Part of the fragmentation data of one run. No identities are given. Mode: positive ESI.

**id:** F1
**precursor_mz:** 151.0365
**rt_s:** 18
| m/e | RA |
| --- | --- |
| 82.014 | 20 |
| 86.993 | 43 |
| 87.994 | 4 |
| 96.990 | 11 |
| 100.025 | 39 |
| 105.004 | 100 |
| 106.005 | 6 |
| 110.011 | 13 |
| 111.006 | 2 |
| 115.002 | 2 |
| 118.036 | 57 |
| 123.015 | 61 |
| 124.016 | 5 |
| 126.996 | 3 |
| 128.020 | 25 |
| 129.020 | 4 |
| 146.031 | 26 |
| 147.026 | 2 |

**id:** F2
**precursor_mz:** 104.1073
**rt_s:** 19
| m/e | RA |
| --- | --- |
| 76.529 | 6 |
| 84.960 | 11 |
| 88.990 | 2 |
| 104.106 | 100 |

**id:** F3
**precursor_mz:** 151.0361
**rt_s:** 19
| m/e | RA |
| --- | --- |
| 82.014 | 26 |
| 86.993 | 70 |
| 87.993 | 5 |
| 94.063 | 4 |
| 96.989 | 9 |
| 100.025 | 34 |
| 101.029 | 4 |
| 105.003 | 100 |
| 106.009 | 7 |
| 107.001 | 2 |
| 110.008 | 8 |
| 118.036 | 44 |
| 123.014 | 90 |
| 124.014 | 6 |
| 124.994 | 6 |
| 128.019 | 25 |
| 146.031 | 21 |
| 147.034 | 6 |

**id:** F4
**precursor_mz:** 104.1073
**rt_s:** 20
| m/e | RA |
| --- | --- |
| 84.959 | 5 |
| 100.026 | 18 |
| 104.107 | 100 |

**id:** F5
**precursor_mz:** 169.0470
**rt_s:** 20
| m/e | RA |
| --- | --- |
| 84.961 | 35 |
| 86.994 | 22 |
| 94.067 | 24 |
| 102.970 | 12 |
| 105.053 | 13 |
| 106.067 | 23 |
| 122.060 | 21 |
| 123.018 | 28 |
| 134.061 | 100 |
| 137.041 | 37 |
| 140.996 | 12 |
| 147.031 | 21 |
| 150.058 | 99 |
| 151.059 | 20 |
| 152.071 | 79 |
| 156.974 | 25 |
| 157.976 | 28 |
| 158.141 | 14 |

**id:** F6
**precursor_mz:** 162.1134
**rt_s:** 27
| m/e | RA |
| --- | --- |
| 84.961 | 27 |
| 85.030 | 32 |
| 98.982 | 14 |
| 102.091 | 11 |
| 103.041 | 24 |
| 107.004 | 14 |
| 115.016 | 16 |
| 117.071 | 11 |
| 120.963 | 11 |
| 123.034 | 8 |
| 126.055 | 12 |
| 126.971 | 11 |
| 133.973 | 10 |
| 156.971 | 8 |
| 162.115 | 100 |

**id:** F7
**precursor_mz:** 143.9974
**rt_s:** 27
| m/e | RA |
| --- | --- |
| 83.057 | 17 |
| 84.960 | 100 |
| 87.990 | 5 |
| 102.969 | 21 |
| 112.022 | 21 |
| 113.964 | 13 |
| 113.999 | 11 |
| 123.014 | 13 |
| 123.917 | 9 |
| 125.011 | 10 |
| 130.987 | 14 |
| 143.995 | 8 |

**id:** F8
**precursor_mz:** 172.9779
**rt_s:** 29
| m/e | RA |
| --- | --- |
| 84.079 | 11 |
| 84.960 | 100 |
| 89.941 | 12 |
| 90.903 | 18 |
| 90.951 | 30 |
| 102.970 | 11 |
| 105.934 | 14 |
| 108.972 | 13 |
| 114.970 | 22 |
| 118.940 | 30 |
| 119.956 | 38 |
| 120.981 | 23 |
| 123.947 | 18 |
| 128.945 | 17 |
| 131.974 | 15 |
| 136.955 | 56 |
| 146.965 | 28 |
| 154.957 | 16 |

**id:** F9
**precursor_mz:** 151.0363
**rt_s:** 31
| m/e | RA |
| --- | --- |
| 81.060 | 13 |
| 86.047 | 11 |
| 86.992 | 55 |
| 96.987 | 25 |
| 97.009 | 10 |
| 105.005 | 53 |
| 106.001 | 11 |
| 108.988 | 7 |
| 114.987 | 14 |
| 118.035 | 15 |
| 123.015 | 100 |
| 126.054 | 13 |
| 128.020 | 42 |
| 131.079 | 4 |
| 131.977 | 26 |
| 134.061 | 11 |
| 135.033 | 14 |

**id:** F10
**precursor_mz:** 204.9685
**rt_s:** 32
| m/e | RA |
| --- | --- |
| 84.959 | 9 |
| 85.028 | 100 |
| 103.041 | 9 |
| 116.965 | 6 |
| 118.944 | 11 |
| 119.062 | 10 |
| 146.964 | 11 |
| 149.981 | 11 |
| 153.959 | 10 |
| 163.938 | 8 |
| 174.992 | 13 |
| 175.984 | 6 |
| 176.984 | 14 |
| 181.939 | 8 |
| 181.979 | 11 |
| 199.005 | 11 |
| 199.992 | 14 |
| 202.968 | 6 |

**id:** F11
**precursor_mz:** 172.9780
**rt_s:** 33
| m/e | RA |
| --- | --- |
| 81.061 | 16 |
| 84.959 | 100 |
| 87.045 | 12 |
| 90.909 | 12 |
| 102.970 | 14 |
| 108.959 | 20 |
| 110.014 | 11 |
| 111.044 | 12 |
| 113.938 | 11 |
| 114.972 | 19 |
| 116.984 | 19 |
| 118.948 | 17 |
| 119.952 | 18 |
| 121.033 | 15 |
| 124.968 | 14 |
| 139.982 | 12 |
| 146.962 | 19 |
| 172.977 | 12 |

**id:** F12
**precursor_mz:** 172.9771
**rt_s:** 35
| m/e | RA |
| --- | --- |
| 84.082 | 12 |
| 84.937 | 10 |
| 84.960 | 100 |
| 87.994 | 13 |
| 102.949 | 18 |
| 102.974 | 17 |
| 108.915 | 11 |
| 116.971 | 15 |
| 118.035 | 10 |
| 120.981 | 10 |
| 122.012 | 13 |
| 122.977 | 13 |
| 123.018 | 11 |
| 128.951 | 9 |
| 131.975 | 10 |
| 138.982 | 10 |
| 146.967 | 22 |
| 149.941 | 9 |

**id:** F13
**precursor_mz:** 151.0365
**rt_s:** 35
| m/e | RA |
| --- | --- |
| 78.996 | 10 |
| 80.991 | 13 |
| 81.058 | 11 |
| 86.993 | 35 |
| 94.064 | 9 |
| 99.001 | 24 |
| 100.020 | 10 |
| 102.026 | 11 |
| 104.011 | 16 |
| 105.002 | 100 |
| 106.999 | 10 |
| 108.917 | 10 |
| 108.960 | 13 |
| 122.022 | 19 |
| 123.015 | 65 |
| 128.018 | 13 |
| 128.045 | 12 |
| 130.096 | 9 |

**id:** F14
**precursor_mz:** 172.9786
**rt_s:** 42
| m/e | RA |
| --- | --- |
| 74.951 | 13 |
| 80.991 | 6 |
| 84.959 | 100 |
| 85.947 | 9 |
| 86.954 | 8 |
| 102.950 | 9 |
| 102.970 | 19 |
| 104.964 | 6 |
| 113.060 | 6 |
| 118.035 | 7 |
| 118.941 | 19 |
| 119.948 | 8 |
| 122.021 | 8 |
| 126.963 | 8 |
| 136.954 | 7 |
| 139.035 | 7 |
| 146.961 | 11 |
| 149.962 | 8 |

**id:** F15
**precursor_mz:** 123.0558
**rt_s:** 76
| m/e | RA |
| --- | --- |
| 79.041 | 5 |
| 80.049 | 100 |
| 96.047 | 25 |
| 106.027 | 2 |
| 123.057 | 95 |

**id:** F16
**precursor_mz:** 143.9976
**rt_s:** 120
| m/e | RA |
| --- | --- |
| 74.965 | 6 |
| 77.038 | 7 |
| 84.960 | 100 |
| 97.028 | 7 |
| 102.968 | 15 |
| 112.966 | 8 |
| 116.972 | 8 |
| 127.034 | 6 |
| 136.978 | 7 |

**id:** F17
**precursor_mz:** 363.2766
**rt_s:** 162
| m/e | RA |
| --- | --- |
| 75.026 | 10 |
| 81.070 | 5 |
| 93.038 | 5 |
| 95.088 | 8 |
| 119.089 | 4 |
| 121.014 | 10 |
| 123.084 | 5 |
| 137.007 | 18 |
| 138.999 | 5 |
| 153.004 | 25 |
| 154.004 | 5 |
| 155.020 | 45 |
| 156.017 | 5 |
| 156.998 | 9 |
| 171.016 | 100 |
| 172.012 | 8 |
| 173.008 | 7 |
| 251.158 | 8 |

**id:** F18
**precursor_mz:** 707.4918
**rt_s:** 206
| m/e | RA |
| --- | --- |
| 81.034 | 3 |
| 81.070 | 4 |
| 86.097 | 27 |
| 95.086 | 4 |
| 105.071 | 2 |
| 107.082 | 3 |
| 111.041 | 2 |
| 117.070 | 2 |
| 119.087 | 3 |
| 125.002 | 22 |
| 143.009 | 2 |
| 184.075 | 100 |
| 185.078 | 7 |
| 503.378 | 2 |
| 525.285 | 3 |
| 707.495 | 46 |

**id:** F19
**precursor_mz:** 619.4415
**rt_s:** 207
| m/e | RA |
| --- | --- |
| 79.053 | 6 |
| 81.034 | 3 |
| 81.068 | 4 |
| 82.073 | 2 |
| 86.097 | 44 |
| 87.100 | 6 |
| 91.056 | 4 |
| 95.086 | 4 |
| 98.983 | 4 |
| 104.107 | 4 |
| 125.000 | 36 |
| 184.074 | 100 |
| 185.080 | 3 |
| 186.077 | 2 |
| 267.266 | 3 |
| 341.301 | 2 |
| 439.341 | 2 |
| 619.439 | 84 |

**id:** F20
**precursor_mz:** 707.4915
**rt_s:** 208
| m/e | RA |
| --- | --- |
| 81.034 | 3 |
| 81.070 | 5 |
| 86.097 | 25 |
| 88.040 | 2 |
| 89.060 | 2 |
| 91.055 | 3 |
| 104.109 | 3 |
| 105.047 | 3 |
| 119.083 | 3 |
| 125.000 | 26 |
| 135.077 | 3 |
| 184.074 | 100 |
| 185.077 | 5 |
| 222.089 | 3 |
| 341.304 | 3 |
| 521.392 | 2 |
| 704.438 | 2 |
| 707.491 | 62 |

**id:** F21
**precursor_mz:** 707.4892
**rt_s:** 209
| m/e | RA |
| --- | --- |
| 81.070 | 5 |
| 86.096 | 28 |
| 91.055 | 4 |
| 93.069 | 6 |
| 95.087 | 5 |
| 98.984 | 4 |
| 121.105 | 4 |
| 123.044 | 3 |
| 125.001 | 16 |
| 184.074 | 100 |
| 185.077 | 4 |
| 341.304 | 4 |
| 342.309 | 5 |
| 503.370 | 5 |
| 521.380 | 3 |
| 522.394 | 3 |
| 704.449 | 4 |
| 707.491 | 29 |

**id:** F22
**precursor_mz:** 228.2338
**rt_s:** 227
| m/e | RA |
| --- | --- |
| 79.052 | 6 |
| 81.068 | 11 |
| 83.087 | 7 |
| 84.081 | 18 |
| 91.054 | 8 |
| 95.090 | 9 |
| 158.019 | 5 |
| 211.171 | 7 |
| 228.236 | 100 |

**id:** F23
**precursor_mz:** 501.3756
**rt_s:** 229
| m/e | RA |
| --- | --- |
| 81.071 | 11 |
| 83.086 | 8 |
| 86.097 | 11 |
| 110.109 | 12 |
| 124.080 | 10 |
| 127.110 | 8 |
| 145.087 | 9 |
| 156.063 | 8 |
| 184.082 | 14 |
| 196.032 | 8 |
| 212.105 | 10 |
| 215.155 | 9 |
| 216.986 | 9 |
| 238.178 | 10 |
| 305.163 | 10 |
| 317.088 | 11 |
| 361.233 | 8 |
| 501.382 | 100 |

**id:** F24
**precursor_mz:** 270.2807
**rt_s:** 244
| m/e | RA |
| --- | --- |
| 84.082 | 6 |
| 95.086 | 7 |
| 102.968 | 3 |
| 116.062 | 8 |
| 119.085 | 2 |
| 123.056 | 6 |
| 124.091 | 6 |
| 142.987 | 5 |
| 155.066 | 6 |
| 156.990 | 4 |
| 170.186 | 5 |
| 173.011 | 4 |
| 173.179 | 5 |
| 175.993 | 5 |
| 180.095 | 5 |
| 213.124 | 5 |
| 242.249 | 7 |
| 270.282 | 100 |

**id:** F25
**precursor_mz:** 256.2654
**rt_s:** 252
| m/e | RA |
| --- | --- |
| 83.086 | 10 |
| 85.077 | 11 |
| 88.079 | 9 |
| 95.085 | 19 |
| 97.103 | 10 |
| 167.141 | 10 |
| 251.906 | 5 |
| 256.268 | 100 |

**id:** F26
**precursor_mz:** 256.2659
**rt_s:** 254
| m/e | RA |
| --- | --- |
| 81.034 | 6 |
| 81.070 | 4 |
| 83.045 | 6 |
| 83.082 | 9 |
| 84.078 | 3 |
| 109.102 | 5 |
| 156.179 | 5 |
| 158.158 | 6 |
| 159.118 | 8 |
| 201.921 | 3 |
| 210.189 | 5 |
| 213.238 | 5 |
| 227.182 | 7 |
| 256.265 | 100 |

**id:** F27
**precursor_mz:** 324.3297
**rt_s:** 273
| m/e | RA |
| --- | --- |
| 79.054 | 6 |
| 81.070 | 7 |
| 93.033 | 6 |
| 98.987 | 6 |
| 115.962 | 7 |
| 127.071 | 6 |
| 135.123 | 9 |
| 139.076 | 6 |
| 144.076 | 9 |
| 148.971 | 8 |
| 160.008 | 3 |
| 161.138 | 6 |
| 180.178 | 5 |
| 278.881 | 4 |
| 284.298 | 4 |
| 306.307 | 6 |
| 307.323 | 9 |
| 324.328 | 100 |

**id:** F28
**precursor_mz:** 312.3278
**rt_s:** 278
| m/e | RA |
| --- | --- |
| 79.020 | 8 |
| 79.053 | 9 |
| 81.072 | 15 |
| 88.075 | 26 |
| 92.046 | 15 |
| 95.088 | 10 |
| 108.046 | 23 |
| 110.063 | 13 |
| 125.105 | 8 |
| 130.126 | 9 |
| 139.054 | 9 |
| 142.113 | 9 |
| 154.065 | 9 |
| 156.080 | 28 |
| 242.253 | 11 |
| 245.109 | 8 |
| 310.306 | 10 |
| 312.329 | 100 |

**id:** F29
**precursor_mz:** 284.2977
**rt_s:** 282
| m/e | RA |
| --- | --- |
| 82.070 | 11 |
| 83.087 | 10 |
| 84.088 | 11 |
| 89.059 | 14 |
| 92.947 | 23 |
| 93.066 | 8 |
| 102.088 | 22 |
| 112.109 | 13 |
| 120.083 | 8 |
| 123.083 | 9 |
| 123.117 | 11 |
| 207.031 | 12 |
| 210.222 | 9 |
| 221.052 | 10 |
| 228.896 | 14 |
| 237.247 | 9 |
| 266.290 | 6 |
| 284.296 | 100 |

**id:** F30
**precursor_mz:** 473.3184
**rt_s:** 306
| m/e | RA |
| --- | --- |
| 79.052 | 7 |
| 86.095 | 12 |
| 91.053 | 22 |
| 111.093 | 8 |
| 125.001 | 11 |
| 147.115 | 11 |
| 153.060 | 7 |
| 163.964 | 7 |
| 173.037 | 49 |
| 184.076 | 8 |
| 208.936 | 12 |
| 249.068 | 100 |
| 250.074 | 20 |
| 305.133 | 72 |
| 306.136 | 12 |
| 361.195 | 87 |
| 362.194 | 22 |
| 364.170 | 7 |

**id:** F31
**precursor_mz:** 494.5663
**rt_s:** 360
| m/e | RA |
| --- | --- |
| 85.028 | 2 |
| 87.102 | 3 |
| 91.053 | 2 |
| 104.110 | 1 |
| 119.089 | 2 |
| 145.088 | 2 |
| 156.075 | 3 |
| 178.124 | 2 |
| 182.190 | 2 |
| 184.075 | 7 |
| 242.268 | 2 |
| 254.289 | 3 |
| 260.937 | 3 |
| 338.095 | 2 |
| 360.253 | 3 |
| 457.554 | 2 |
| 492.553 | 22 |
| 494.571 | 100 |

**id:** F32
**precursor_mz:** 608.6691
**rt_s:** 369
| m/e | RA |
| --- | --- |
| 81.034 | 5 |
| 86.096 | 23 |
| 95.087 | 4 |
| 97.099 | 5 |
| 98.984 | 4 |
| 124.999 | 16 |
| 184.074 | 43 |
| 268.294 | 4 |
| 282.318 | 100 |
| 283.323 | 35 |
| 296.330 | 4 |
| 426.102 | 4 |
| 427.299 | 4 |
| 494.588 | 4 |
| 520.583 | 30 |
| 521.588 | 20 |
| 538.593 | 5 |
| 608.662 | 10 |

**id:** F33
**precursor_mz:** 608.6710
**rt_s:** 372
| m/e | RA |
| --- | --- |
| 83.086 | 5 |
| 86.097 | 11 |
| 97.100 | 5 |
| 121.022 | 5 |
| 125.002 | 14 |
| 184.073 | 61 |
| 185.077 | 14 |
| 268.299 | 8 |
| 282.281 | 8 |
| 282.316 | 100 |
| 283.318 | 20 |
| 310.317 | 5 |
| 381.427 | 5 |
| 492.550 | 5 |
| 520.582 | 27 |
| 521.580 | 10 |
| 522.603 | 4 |
| 608.669 | 14 |

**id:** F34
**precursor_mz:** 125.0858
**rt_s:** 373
| m/e | RA |
| --- | --- |
| 83.059 | 35 |
| 84.057 | 87 |
| 84.083 | 36 |
| 125.087 | 100 |

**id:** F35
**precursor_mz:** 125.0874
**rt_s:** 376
| m/e | RA |
| --- | --- |
| 83.060 | 59 |
| 84.064 | 22 |
| 107.059 | 20 |
| 125.090 | 100 |

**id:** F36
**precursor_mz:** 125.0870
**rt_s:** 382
| m/e | RA |
| --- | --- |
| 79.037 | 28 |
| 83.062 | 100 |
| 107.063 | 24 |
| 125.085 | 87 |

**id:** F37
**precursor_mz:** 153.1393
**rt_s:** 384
| m/e | RA |
| --- | --- |
| 83.059 | 9 |
| 96.066 | 11 |
| 98.080 | 13 |
| 124.087 | 9 |
| 125.108 | 13 |
| 153.141 | 100 |

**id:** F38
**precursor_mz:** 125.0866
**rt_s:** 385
| m/e | RA |
| --- | --- |
| 83.061 | 12 |
| 84.043 | 27 |
| 84.063 | 18 |
| 97.047 | 22 |
| 125.085 | 100 |

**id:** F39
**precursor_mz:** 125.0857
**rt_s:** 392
| m/e | RA |
| --- | --- |
| 80.048 | 77 |
| 83.058 | 100 |
| 108.066 | 70 |

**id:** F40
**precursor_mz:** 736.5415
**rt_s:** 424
| m/e | RA |
| --- | --- |
| 75.100 | 6 |
| 81.073 | 3 |
| 85.104 | 3 |
| 86.096 | 25 |
| 87.044 | 5 |
| 91.051 | 2 |
| 104.106 | 3 |
| 124.999 | 21 |
| 184.074 | 100 |
| 185.078 | 5 |
| 439.206 | 2 |
| 440.207 | 5 |
| 495.260 | 4 |
| 607.389 | 2 |
| 732.795 | 4 |
| 733.796 | 3 |
| 734.569 | 3 |
| 734.835 | 3 |

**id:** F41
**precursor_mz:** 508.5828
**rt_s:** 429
| m/e | RA |
| --- | --- |
| 85.103 | 4 |
| 93.066 | 3 |
| 95.085 | 4 |
| 102.091 | 5 |
| 125.946 | 3 |
| 160.999 | 3 |
| 176.156 | 3 |
| 242.290 | 6 |
| 256.270 | 3 |
| 256.303 | 7 |
| 268.299 | 8 |
| 282.281 | 8 |
| 283.270 | 5 |
| 285.342 | 2 |
| 506.470 | 4 |
| 506.532 | 11 |
| 506.572 | 5 |
| 508.584 | 100 |

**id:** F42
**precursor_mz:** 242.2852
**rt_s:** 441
| m/e | RA |
| --- | --- |
| 80.047 | 9 |
| 95.007 | 11 |
| 105.064 | 10 |
| 113.014 | 6 |
| 115.010 | 7 |
| 119.060 | 9 |
| 129.046 | 9 |
| 131.031 | 6 |
| 132.059 | 6 |
| 150.984 | 10 |
| 198.104 | 9 |
| 225.102 | 12 |
| 242.283 | 100 |

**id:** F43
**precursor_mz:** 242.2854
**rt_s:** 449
| m/e | RA |
| --- | --- |
| 78.035 | 9 |
| 95.014 | 13 |
| 113.018 | 16 |
| 116.060 | 12 |
| 118.962 | 4 |
| 145.042 | 12 |
| 158.067 | 14 |
| 160.050 | 9 |
| 197.112 | 11 |
| 223.160 | 19 |
| 242.282 | 100 |

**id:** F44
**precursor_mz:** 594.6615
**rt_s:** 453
| m/e | RA |
| --- | --- |
| 184.069 | 14 |
| 226.259 | 14 |
| 254.281 | 11 |
| 264.272 | 27 |
| 268.304 | 26 |
| 282.320 | 55 |
| 283.325 | 21 |
| 284.298 | 11 |
| 296.330 | 10 |
| 309.326 | 22 |
| 310.313 | 100 |
| 311.310 | 12 |
| 436.484 | 12 |
| 464.527 | 10 |
| 492.560 | 15 |
| 520.580 | 19 |
| 538.593 | 74 |
| 539.592 | 23 |

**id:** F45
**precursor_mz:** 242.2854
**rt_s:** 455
| m/e | RA |
| --- | --- |
| 95.086 | 12 |
| 110.071 | 19 |
| 113.026 | 18 |
| 116.974 | 17 |
| 117.060 | 10 |
| 127.041 | 15 |
| 129.052 | 30 |
| 131.026 | 23 |
| 133.100 | 12 |
| 139.038 | 12 |
| 145.036 | 14 |
| 146.074 | 16 |
| 150.064 | 10 |
| 157.066 | 16 |
| 195.100 | 10 |
| 199.220 | 5 |
| 242.282 | 100 |

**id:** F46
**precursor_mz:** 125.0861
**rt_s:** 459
| m/e | RA |
| --- | --- |
| 81.052 | 18 |
| 83.061 | 100 |
| 84.047 | 15 |
| 84.078 | 8 |
| 107.052 | 10 |
| 108.053 | 14 |
| 108.085 | 10 |
| 109.072 | 6 |
| 125.083 | 56 |

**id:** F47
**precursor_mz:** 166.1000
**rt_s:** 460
| m/e | RA |
| --- | --- |
| 83.060 | 17 |
| 93.993 | 7 |
| 104.057 | 8 |
| 107.062 | 5 |
| 120.071 | 5 |
| 124.088 | 100 |
| 124.114 | 8 |
| 125.073 | 15 |
| 127.902 | 8 |
| 139.099 | 9 |

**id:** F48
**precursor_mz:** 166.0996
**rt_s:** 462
| m/e | RA |
| --- | --- |
| 80.045 | 7 |
| 83.060 | 27 |
| 107.064 | 8 |
| 108.043 | 7 |
| 108.083 | 7 |
| 109.078 | 9 |
| 123.093 | 8 |
| 124.086 | 100 |
| 125.085 | 4 |
| 125.093 | 6 |
| 148.091 | 6 |
| 150.110 | 8 |
| 166.101 | 11 |

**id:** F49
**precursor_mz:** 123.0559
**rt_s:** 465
| m/e | RA |
| --- | --- |
| 80.050 | 64 |
| 81.045 | 7 |
| 82.062 | 16 |
| 83.060 | 13 |
| 96.044 | 35 |
| 106.027 | 10 |
| 106.076 | 5 |
| 107.062 | 6 |
| 108.059 | 4 |
| 123.057 | 100 |

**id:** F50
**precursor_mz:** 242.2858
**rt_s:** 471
| m/e | RA |
| --- | --- |
| 107.062 | 7 |
| 113.016 | 5 |
| 129.048 | 13 |
| 131.022 | 10 |
| 150.130 | 10 |
| 164.111 | 5 |
| 174.108 | 12 |
| 185.101 | 6 |
| 198.126 | 9 |
| 210.134 | 9 |
| 242.287 | 100 |

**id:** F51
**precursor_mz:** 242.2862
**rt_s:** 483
| m/e | RA |
| --- | --- |
| 87.045 | 6 |
| 88.068 | 9 |
| 95.086 | 12 |
| 113.021 | 14 |
| 123.083 | 9 |
| 127.033 | 9 |
| 145.068 | 11 |
| 147.091 | 6 |
| 159.072 | 13 |
| 188.079 | 5 |
| 198.138 | 9 |
| 200.118 | 4 |
| 216.104 | 8 |
| 242.287 | 100 |

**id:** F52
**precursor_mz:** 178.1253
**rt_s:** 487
| m/e | RA |
| --- | --- |
| 79.056 | 18 |
| 91.054 | 100 |
| 92.060 | 17 |
| 95.060 | 12 |
| 107.073 | 14 |
| 119.049 | 45 |
| 135.091 | 25 |
| 136.089 | 26 |
| 137.095 | 10 |
| 150.070 | 17 |

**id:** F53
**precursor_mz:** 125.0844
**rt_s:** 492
| m/e | RA |
| --- | --- |
| 81.052 | 11 |
| 83.060 | 100 |
| 84.064 | 19 |
| 97.048 | 5 |
| 107.061 | 11 |
| 108.147 | 6 |
| 110.943 | 5 |
| 125.083 | 50 |

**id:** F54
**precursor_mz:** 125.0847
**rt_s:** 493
| m/e | RA |
| --- | --- |
| 83.060 | 100 |
| 84.059 | 31 |
| 97.036 | 10 |
| 107.063 | 25 |
| 108.083 | 6 |
| 125.083 | 70 |

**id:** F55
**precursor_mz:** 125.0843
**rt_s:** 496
| m/e | RA |
| --- | --- |
| 78.032 | 7 |
| 81.049 | 11 |
| 83.060 | 100 |
| 84.036 | 4 |
| 84.054 | 12 |
| 85.079 | 5 |
| 92.035 | 3 |
| 97.060 | 7 |
| 98.049 | 9 |
| 100.948 | 6 |
| 107.059 | 27 |
| 109.064 | 7 |
| 110.082 | 6 |
| 125.084 | 51 |

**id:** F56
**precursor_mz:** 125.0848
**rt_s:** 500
| m/e | RA |
| --- | --- |
| 79.035 | 6 |
| 83.061 | 100 |
| 84.043 | 21 |
| 97.047 | 8 |
| 100.944 | 5 |
| 107.061 | 19 |
| 108.065 | 7 |
| 125.084 | 69 |

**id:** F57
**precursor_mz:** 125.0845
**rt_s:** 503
| m/e | RA |
| --- | --- |
| 82.062 | 7 |
| 83.060 | 100 |
| 84.047 | 19 |
| 97.048 | 8 |
| 107.062 | 26 |
| 108.064 | 8 |
| 108.983 | 5 |
| 125.087 | 42 |

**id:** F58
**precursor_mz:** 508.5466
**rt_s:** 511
| m/e | RA |
| --- | --- |
| 95.084 | 8 |
| 101.071 | 5 |
| 111.046 | 5 |
| 116.069 | 6 |
| 152.079 | 6 |
| 203.107 | 5 |
| 238.161 | 8 |
| 238.259 | 7 |
| 254.255 | 6 |
| 256.264 | 24 |
| 257.297 | 8 |
| 260.287 | 7 |
| 284.295 | 6 |
| 298.311 | 6 |
| 337.283 | 6 |
| 413.803 | 7 |
| 413.977 | 10 |
| 508.552 | 100 |

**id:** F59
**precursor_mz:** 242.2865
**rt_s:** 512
| m/e | RA |
| --- | --- |
| 79.022 | 10 |
| 85.100 | 16 |
| 114.016 | 8 |
| 129.051 | 16 |
| 132.078 | 9 |
| 133.081 | 8 |
| 162.112 | 11 |
| 172.112 | 7 |
| 183.120 | 7 |
| 227.096 | 9 |
| 242.288 | 100 |

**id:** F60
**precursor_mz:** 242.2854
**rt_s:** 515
| m/e | RA |
| --- | --- |
| 114.026 | 11 |
| 129.047 | 8 |
| 137.101 | 12 |
| 145.041 | 10 |
| 199.103 | 8 |
| 199.123 | 9 |
| 213.107 | 9 |
| 223.165 | 5 |
| 242.287 | 100 |

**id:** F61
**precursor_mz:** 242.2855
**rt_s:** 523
| m/e | RA |
| --- | --- |
| 83.051 | 11 |
| 113.015 | 10 |
| 119.097 | 12 |
| 121.070 | 8 |
| 129.050 | 26 |
| 130.050 | 15 |
| 173.120 | 6 |
| 225.121 | 5 |
| 240.130 | 10 |
| 242.288 | 100 |

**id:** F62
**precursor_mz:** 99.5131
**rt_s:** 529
| m/e | RA |
| --- | --- |
| 74.939 | 14 |
| 92.946 | 21 |
| 97.012 | 100 |

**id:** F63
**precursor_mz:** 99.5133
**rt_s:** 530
| m/e | RA |
| --- | --- |
| 74.874 | 6 |
| 74.938 | 19 |
| 76.932 | 4 |
| 84.945 | 3 |
| 85.940 | 4 |
| 88.005 | 23 |
| 89.001 | 11 |
| 92.949 | 15 |
| 93.948 | 4 |
| 95.012 | 7 |
| 97.009 | 100 |
| 97.076 | 6 |
| 98.011 | 14 |

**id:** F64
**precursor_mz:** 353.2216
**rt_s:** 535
| m/e | RA |
| --- | --- |
| 83.058 | 30 |
| 86.062 | 20 |
| 124.088 | 46 |
| 139.958 | 18 |
| 148.089 | 100 |
| 148.970 | 13 |
| 149.986 | 13 |
| 171.077 | 26 |
| 173.927 | 14 |
| 179.997 | 14 |
| 198.943 | 23 |
| 225.006 | 16 |
| 230.143 | 70 |
| 231.119 | 30 |
| 238.894 | 13 |
| 246.960 | 18 |
| 333.259 | 15 |
| 340.842 | 14 |

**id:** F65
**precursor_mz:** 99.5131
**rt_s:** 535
| m/e | RA |
| --- | --- |
| 74.938 | 11 |
| 75.945 | 8 |
| 87.005 | 41 |
| 88.004 | 32 |
| 93.007 | 5 |
| 93.953 | 11 |
| 95.950 | 12 |
| 96.009 | 10 |
| 97.009 | 100 |
| 98.007 | 16 |

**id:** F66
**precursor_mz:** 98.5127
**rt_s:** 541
| m/e | RA |
| --- | --- |
| 77.998 | 12 |
| 87.005 | 100 |
| 87.062 | 5 |
| 87.082 | 13 |
| 88.950 | 9 |
| 90.948 | 49 |
| 93.008 | 11 |
| 96.010 | 94 |
| 97.010 | 10 |

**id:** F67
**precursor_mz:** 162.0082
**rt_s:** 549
| m/e | RA |
| --- | --- |
| 74.934 | 8 |
| 78.928 | 11 |
| 84.960 | 100 |
| 90.946 | 17 |
| 91.052 | 10 |
| 93.956 | 15 |
| 96.994 | 9 |
| 101.949 | 17 |
| 102.946 | 10 |
| 102.971 | 27 |
| 108.958 | 12 |
| 116.974 | 43 |
| 117.979 | 15 |
| 119.960 | 17 |
| 121.966 | 11 |
| 123.081 | 8 |
| 137.970 | 13 |
| 138.992 | 10 |

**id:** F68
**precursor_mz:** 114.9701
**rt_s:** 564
| m/e | RA |
| --- | --- |
| 74.934 | 6 |
| 90.947 | 100 |
| 91.945 | 4 |
| 92.948 | 6 |
| 100.943 | 26 |
| 108.957 | 17 |
| 109.960 | 7 |
| 114.973 | 4 |

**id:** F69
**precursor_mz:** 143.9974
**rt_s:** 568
| m/e | RA |
| --- | --- |
| 83.929 | 17 |
| 84.960 | 100 |
| 98.987 | 9 |
| 101.942 | 12 |
| 102.972 | 15 |
| 104.016 | 20 |
| 110.981 | 17 |
| 116.969 | 8 |
| 119.963 | 16 |
| 121.907 | 5 |
| 137.972 | 11 |
| 138.995 | 12 |

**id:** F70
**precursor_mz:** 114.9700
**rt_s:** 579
| m/e | RA |
| --- | --- |
| 87.053 | 7 |
| 90.949 | 100 |
| 91.946 | 8 |
| 100.945 | 26 |
| 108.959 | 28 |
| 109.956 | 9 |

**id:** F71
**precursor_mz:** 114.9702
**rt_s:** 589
| m/e | RA |
| --- | --- |
| 90.948 | 100 |
| 92.950 | 27 |
| 100.943 | 51 |
| 106.970 | 13 |
| 108.960 | 68 |
| 109.957 | 8 |

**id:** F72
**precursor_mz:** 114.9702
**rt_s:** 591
| m/e | RA |
| --- | --- |
| 74.939 | 6 |
| 90.948 | 100 |
| 91.947 | 5 |
| 100.945 | 6 |
| 108.944 | 9 |
| 108.959 | 58 |
| 110.958 | 7 |

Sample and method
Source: Mus musculus
Instrument: maXis
Health: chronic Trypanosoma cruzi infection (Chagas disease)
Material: heart tissue
Title: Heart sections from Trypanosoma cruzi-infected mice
